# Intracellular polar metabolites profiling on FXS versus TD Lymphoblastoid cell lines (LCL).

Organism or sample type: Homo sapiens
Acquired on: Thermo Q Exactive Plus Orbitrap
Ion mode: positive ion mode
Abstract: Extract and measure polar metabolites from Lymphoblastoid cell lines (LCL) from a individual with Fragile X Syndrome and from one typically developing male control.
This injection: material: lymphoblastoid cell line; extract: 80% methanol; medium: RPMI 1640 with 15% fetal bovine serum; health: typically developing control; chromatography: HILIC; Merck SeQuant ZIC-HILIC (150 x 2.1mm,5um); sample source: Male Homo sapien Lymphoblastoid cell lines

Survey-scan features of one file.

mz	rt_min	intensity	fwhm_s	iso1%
116.071	1.50	5.0e5	32	-
171.149	1.53	3.7e6	79	-
74.072	1.53	6.9e5	7	-
73.077	1.53	6.2e5	23	-
111.092	1.55	8.6e5	71	8
237.196	1.55	5.9e5	62	-
86.097	1.67	8.7e6	9	-
118.123	1.75	1.2e6	19	-
504.324	1.84	1.5e6	9	29
532.355	1.84	1.3e6	9	34
627.535	1.84	1.2e6	9	47
904.591	1.84	1.1e6	7	56
838.559	1.84	5.8e5	9	49
663.454	1.87	2.7e6	9	49
708.512	1.87	8.9e5	9	47
698.499	1.87	4.8e5	9	47
801.552	1.87	4.7e5	7	51
680.481	1.89	2.0e6	9	47
538.520	1.89	1.0e6	9	42
792.554	1.89	7.5e5	14	46
750.543	1.89	6.9e5	13	43
768.553	1.92	1.4e6	17	54
794.568	1.92	6.9e5	16	47
766.537	1.92	6.5e5	11	52
724.528	1.92	5.1e5	23	45
391.284	1.94	1.7e6	11	26
834.600	1.94	1.5e6	13	49
806.569	1.94	1.3e6	13	52
149.023	1.94	5.1e5	11	-
782.569	1.96	4.8e6	16	52
808.585	1.96	4.5e6	16	55
810.600	1.96	4.2e6	17	50
758.569	1.96	4.1e6	17	49
295.190	1.96	4.0e6	9	19
312.217	1.96	3.5e6	7	15
399.250	1.96	3.2e6	10	22
784.584	1.96	2.6e6	16	46
295.227	1.96	1.8e6	10	14
338.342	1.96	1.2e6	10	19
836.616	1.96	1.2e6	16	47
730.538	1.96	1.0e6	14	45
340.248	1.96	9.9e5	7	20
444.332	1.96	9.0e5	10	36
377.264	1.96	8.7e5	10	13
358.295	1.96	8.2e5	9	19
832.585	1.96	7.8e5	11	50
780.554	1.96	7.4e5	13	50
772.585	1.96	7.3e5	17	49
794.605	1.96	7.0e5	14	51
766.574	1.96	5.8e5	20	66
744.554	1.96	5.3e5	19	54
277.180	1.96	5.3e5	11	-
796.584	1.96	5.1e5	16	62
226.180	1.96	5.0e5	13	-
328.212	1.99	8.4e6	9	15
732.554	1.99	6.6e6	16	43
393.286	1.99	6.0e6	10	21
786.600	1.99	5.6e6	24	45
330.264	1.99	2.5e6	9	21
706.538	1.99	2.2e6	17	45
356.243	1.99	2.1e6	10	17
376.259	1.99	2.1e6	10	-
313.237	1.99	1.7e6	10	23
746.569	1.99	1.4e6	24	-
341.316	1.99	1.0e6	20	28
421.317	1.99	7.9e5	10	26
84.509	1.99	7.5e5	19	-
356.279	1.99	6.5e5	10	35
756.554	1.99	6.2e5	17	45
720.554	1.99	5.5e5	23	-
488.358	1.99	5.1e5	11	32
704.524	1.99	5.1e5	16	48
394.353	1.99	4.7e5	11	34
415.211	2.01	1.8e7	10	27
432.238	2.01	1.8e7	11	26
760.585	2.01	1.5e7	24	47
413.253	2.01	1.0e7	10	22
311.185	2.01	6.5e6	10	21
460.269	2.01	6.0e6	11	28
119.086	2.01	1.6e6	11	-
297.242	2.01	1.3e6	10	22
458.311	2.01	1.3e6	11	27
283.190	2.01	1.0e6	10	-
281.138	2.01	9.4e5	10	19
430.280	2.01	8.8e5	11	30
400.306	2.01	8.6e5	11	24
279.232	2.01	8.3e5	10	19
302.232	2.01	7.2e5	9	-
309.170	2.01	6.0e5	9	-
135.081	2.01	5.3e5	11	-
387.180	2.03	2.3e7	10	23
404.207	2.03	1.8e7	10	22
429.248	2.03	4.7e6	10	23
105.070	2.03	2.1e6	10	10
267.123	2.03	1.8e6	10	16
121.065	2.03	1.1e6	9	-
293.175	2.03	1.1e6	11	17
267.195	2.03	8.9e5	10	-
774.600	2.03	7.0e5	27	48
344.243	2.03	6.8e5	10	-
